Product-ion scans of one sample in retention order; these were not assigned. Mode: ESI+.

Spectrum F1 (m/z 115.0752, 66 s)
strong (>30%): 96.9973

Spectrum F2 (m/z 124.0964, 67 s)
strong (>30%): 83.0201 107.0692

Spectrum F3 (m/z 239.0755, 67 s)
strong (>30%): 131.0328 139.0420
medium (5-30%): 75.0418 96.9951 121.0999 132.0354 141.0851 147.0811 149.0447 180.1133 181.0875 197.1839 203.1346 223.1719

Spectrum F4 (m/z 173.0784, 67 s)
strong (>30%): 98.9750 113.0961 173.0790
medium (5-30%): 109.1003 131.0307 148.0006 150.0119 151.0242 155.1021 167.0221

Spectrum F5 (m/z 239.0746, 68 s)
strong (>30%): 131.0295
medium (5-30%): 115.0064 150.9726 177.1049 181.0868 191.0546 211.0152 221.0881 221.1820 223.1420

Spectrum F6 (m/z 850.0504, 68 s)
strong (>30%): 808.0013 850.0584
medium (5-30%): 227.9176 247.9387 256.9688 258.9788 359.9454 451.9569 523.9429 553.9839 613.7576 628.0088 675.9689 809.0114

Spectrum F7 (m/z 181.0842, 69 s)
strong (>30%): 123.1182 125.0986 162.9571 163.1328 165.0891 181.0830
medium (5-30%): 83.0838 105.0291 134.9863 140.9519 145.0385 164.0089

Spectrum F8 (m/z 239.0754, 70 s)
strong (>30%): 96.9943 131.0315
medium (5-30%): 129.9780 139.0406 147.1146 163.0759 175.0116 195.1159 211.0134
weak (<5%): 149.0373 177.0545 221.0321 221.8922

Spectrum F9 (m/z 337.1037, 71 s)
strong (>30%): 337.1001
medium (5-30%): 141.0850 181.0798 215.0812 253.1737 275.1854 282.8773 295.1450 297.9652 300.0356 311.1970 319.8372 335.2058

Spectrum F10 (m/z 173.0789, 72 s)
strong (>30%): 173.0797
medium (5-30%): 145.9618 147.0891 155.0671 157.0857 168.9997
weak (<5%): 133.0163

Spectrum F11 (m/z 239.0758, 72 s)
strong (>30%): 131.0318
medium (5-30%): 90.9734 95.0864 96.9967 99.0396 115.1100 123.0806 130.0917 139.0432 143.9944 179.9114 201.9999 223.1362

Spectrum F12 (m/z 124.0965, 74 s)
strong (>30%): 107.0694

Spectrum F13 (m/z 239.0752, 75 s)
strong (>30%): 131.0329
medium (5-30%): 96.9942 97.0662 135.0698 137.0581 139.0423 155.1413 185.9709 187.0313 187.1497 220.0522
weak (<5%): 97.0511

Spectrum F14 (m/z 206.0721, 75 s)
strong (>30%): 99.0060 175.0221
medium (5-30%): 95.0858 110.1028 117.0889 131.0003 150.0200 157.0452 159.0527 161.0122 176.0235 187.0266 189.0924 189.1099

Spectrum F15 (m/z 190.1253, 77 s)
strong (>30%): 121.0957 129.0496 133.0980 137.1293 173.1191 175.0537

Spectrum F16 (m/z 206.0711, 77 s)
strong (>30%): 99.0051 175.0204
medium (5-30%): 88.9827 100.0065 101.0773 107.0858 142.0823 163.1178 189.0471 189.1657 191.1276
weak (<5%): 157.0410

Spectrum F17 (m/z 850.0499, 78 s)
strong (>30%): 808.0051 850.0413
medium (5-30%): 237.9435 268.0119 270.9153 289.9423 299.9265 451.9369 499.8344 717.3357 759.0618 765.8763 808.9994 809.0276

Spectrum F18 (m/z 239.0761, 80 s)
strong (>30%): 131.0315
medium (5-30%): 75.0373 95.0518 96.9956 119.0866 139.0461 172.0641 203.1815

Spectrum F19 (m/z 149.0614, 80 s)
strong (>30%): 131.0743 149.0594
medium (5-30%): 133.0126 133.0871

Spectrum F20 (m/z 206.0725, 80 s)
strong (>30%): 99.0063 175.0214
medium (5-30%): 115.0688 159.0639 165.0339 169.0872 174.9926 179.0455 181.0172 191.1721
weak (<5%): 81.0269 125.0940 148.0580

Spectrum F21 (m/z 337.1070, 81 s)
strong (>30%): 337.1091
medium (5-30%): 100.0770 184.1224 201.0117 205.0689 239.1320 245.1037 277.2075 335.1836
weak (<5%): 313.1544

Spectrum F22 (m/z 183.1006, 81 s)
strong (>30%): 183.0991
medium (5-30%): 100.0758 111.1215 119.0703 141.9550 145.9797 147.1149 148.0347

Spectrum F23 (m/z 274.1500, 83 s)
strong (>30%): 75.0455 91.0380
medium (5-30%): 92.0439 100.1188 151.0396 161.0184 235.1610 238.2270 257.1384 257.1912 259.2217
weak (<5%): 234.9834

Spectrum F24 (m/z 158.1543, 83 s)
strong (>30%): 158.1555
medium (5-30%): 95.0881 102.0931

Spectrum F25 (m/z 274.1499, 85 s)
strong (>30%): 91.0396
medium (5-30%): 76.0773 155.1416 157.1037 167.0064 167.1044 176.0384 207.2049 214.9780 215.0596 240.1589 251.9993 256.2616 272.2646

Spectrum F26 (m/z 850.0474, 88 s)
strong (>30%): 808.0015 850.0493
medium (5-30%): 129.0501 227.9212 267.9973 318.9070 434.9548 523.9470 543.9706 564.9821 588.8990 675.9886 696.0073 809.0022

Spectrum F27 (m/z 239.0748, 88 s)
strong (>30%): 131.0307
medium (5-30%): 132.0117 139.0441 159.1186 165.1305 166.9490 171.0643 221.1791
weak (<5%): 181.2004

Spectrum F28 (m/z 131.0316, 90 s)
strong (>30%): 131.0334
medium (5-30%): 113.9647

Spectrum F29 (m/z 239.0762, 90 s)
strong (>30%): 131.0296 139.0448
medium (5-30%): 85.0661 95.0829 96.9946 125.0954 199.1691 221.1157 223.2061

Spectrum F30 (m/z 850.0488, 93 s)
strong (>30%): 807.9976
medium (5-30%): 99.0040 246.9165 317.9434 407.1757 460.9724 471.9419 543.9529 563.9597 635.9738 676.9613 694.0151 765.9385 850.0375

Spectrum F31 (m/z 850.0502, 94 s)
strong (>30%): 807.9970
medium (5-30%): 228.9221 245.9377 299.9474 411.9218 451.9580 541.9811 563.9829 675.9828 676.9796 696.8525 765.9421 809.0217 850.0525

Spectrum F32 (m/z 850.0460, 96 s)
strong (>30%): 808.0054 850.0400
medium (5-30%): 83.0207 227.9209 304.9260 359.9522 360.9568 391.9273 564.9659 635.9594 655.9675 675.9865 765.9603 808.9980

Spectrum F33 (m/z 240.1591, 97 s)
strong (>30%): 96.9969 131.0362 139.0437
medium (5-30%): 125.1346 132.0385 138.1174 145.1301 165.0910 167.1432 194.1609 205.1880 221.1331 223.1224 223.1646

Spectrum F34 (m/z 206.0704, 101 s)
strong (>30%): 99.0044
medium (5-30%): 81.0312 95.0835 117.0153 117.0456 117.0725 158.9737 165.0091 165.0333 175.0206 189.0637 189.1065
weak (<5%): 124.9979

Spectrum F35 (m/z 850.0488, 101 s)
strong (>30%): 675.9873 807.9956 850.0518
medium (5-30%): 228.9052 247.9302 289.9648 299.9295 317.9380 319.9341 359.9505 431.9556 543.9531 655.9818 808.9897

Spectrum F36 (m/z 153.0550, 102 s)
strong (>30%): 153.0540
medium (5-30%): 103.0747 135.0992 149.0068

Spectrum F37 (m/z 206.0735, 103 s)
strong (>30%): 99.0054 175.0231
medium (5-30%): 81.0335 115.0065 140.0302 145.0843 146.1025 149.0927 165.0300 183.0212 187.0120 189.0964
weak (<5%): 157.0429 158.1616

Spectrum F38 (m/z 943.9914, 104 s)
strong (>30%): 944.0013
medium (5-30%): 193.0489 227.1219 486.9004 503.0315 687.9338 717.7373
weak (<5%): 929.4609

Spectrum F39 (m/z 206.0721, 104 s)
strong (>30%): 99.0053 175.0223
medium (5-30%): 82.0355 100.0058 155.1081 165.0294 165.9939 183.0093 189.0358 204.0515
weak (<5%): 206.0752

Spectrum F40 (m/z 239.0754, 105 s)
strong (>30%): 131.0315 139.0432
medium (5-30%): 83.0497 96.9928 114.9979 123.0850 133.0185 148.9871 156.0943 167.1037 177.0745 177.1105 180.1798 215.0371

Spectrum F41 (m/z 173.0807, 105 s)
strong (>30%): 173.0784
medium (5-30%): 95.0793 109.1047 116.9619 121.0653 155.1091 166.0138
weak (<5%): 131.0288

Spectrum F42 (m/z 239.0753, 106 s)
strong (>30%): 131.0299
medium (5-30%): 98.9968 113.1009 133.0389 135.1198 138.0552 139.0466 149.0437 183.1004 216.9206

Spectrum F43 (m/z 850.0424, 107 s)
strong (>30%): 807.9957 850.0551
medium (5-30%): 144.0598 195.0469 225.9232 270.9236 416.8089 456.1772 469.9680 626.8902 635.9443 675.9825 753.3113 808.9885

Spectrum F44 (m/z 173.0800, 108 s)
strong (>30%): 173.0810
medium (5-30%): 149.9420 150.0131 156.1144 157.0836

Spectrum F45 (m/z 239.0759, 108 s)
strong (>30%): 131.0314
medium (5-30%): 81.0730 96.9923 139.0419
weak (<5%): 99.0429 122.0601 166.9985 175.1281 179.0645 185.0487 204.0925

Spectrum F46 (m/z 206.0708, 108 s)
strong (>30%): 99.0040 175.0212
medium (5-30%): 99.0419 122.0596 146.0172 147.0465 147.9977 149.0909 149.1285 153.0928 165.0360 189.1087 189.1474
weak (<5%): 155.0706

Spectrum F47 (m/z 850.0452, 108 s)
strong (>30%): 808.0038
medium (5-30%): 221.9489 227.9250 246.9216 378.9536 431.9482 451.9535 544.9578 592.0209 655.9717 675.9888 765.9391 766.0001 809.0056

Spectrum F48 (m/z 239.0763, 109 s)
strong (>30%): 131.0303
medium (5-30%): 93.0691 96.9942 139.0406 149.0375 158.1501 163.0689 172.0571 201.0132 223.1021

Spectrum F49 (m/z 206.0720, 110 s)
strong (>30%): 99.0056 175.0204
medium (5-30%): 81.0307 84.0894 89.0417 100.0760 115.0777 147.0046 148.0609 152.0262 170.0816 176.0321 184.9737 206.0705

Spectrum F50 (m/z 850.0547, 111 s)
strong (>30%): 808.0015
medium (5-30%): 299.9333 339.9550 373.8189 383.9383 471.9803 472.9549 635.9788 655.9731 675.9700 765.9602 768.4569 808.9866 809.0374

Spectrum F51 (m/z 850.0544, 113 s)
strong (>30%): 807.9988
medium (5-30%): 244.0023 248.9112 260.9732 264.9297 267.9931 460.9789 523.9567 563.9559 655.9579 676.0010 676.9952 809.0009 850.0421

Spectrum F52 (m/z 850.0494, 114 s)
strong (>30%): 807.9999 850.0518
medium (5-30%): 227.9228 248.9272 299.9305 351.0537 357.9608 394.9747 403.9761 432.9624 445.9234 655.9778 675.9715 808.9778

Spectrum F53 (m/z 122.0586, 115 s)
strong (>30%): 122.0579
medium (5-30%): 121.0305 121.1033 122.0179

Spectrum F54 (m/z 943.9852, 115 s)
strong (>30%): 249.0109 292.0100 580.9211 894.7923

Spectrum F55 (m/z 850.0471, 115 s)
strong (>30%): 807.9946 850.0400
medium (5-30%): 236.9599 246.9183 339.9510 349.9471 359.9483 366.8706 544.9505 613.9503 675.9656 808.9457 809.0029 810.0146

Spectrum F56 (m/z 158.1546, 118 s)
strong (>30%): 158.1548
medium (5-30%): 125.0051 141.0956
weak (<5%): 153.9537

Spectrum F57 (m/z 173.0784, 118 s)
strong (>30%): 157.0888 173.0799
medium (5-30%): 155.0876

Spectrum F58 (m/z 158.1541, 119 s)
strong (>30%): 158.1536
medium (5-30%): 98.9767 99.0839 125.0586 130.0851 139.1137

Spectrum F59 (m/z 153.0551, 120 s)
strong (>30%): 135.0969 153.0575
medium (5-30%): 97.9948 111.0439 125.0620

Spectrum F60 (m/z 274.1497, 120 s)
strong (>30%): 75.0462 91.0378 112.9908 126.0786 166.1092
medium (5-30%): 97.1026 116.9979 205.1126 215.0589 220.1458 221.1171 239.1292 243.1153 271.1218

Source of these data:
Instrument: maXis
Run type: blank
Title: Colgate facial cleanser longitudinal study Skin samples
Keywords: Facial cleanser, skin, temporal
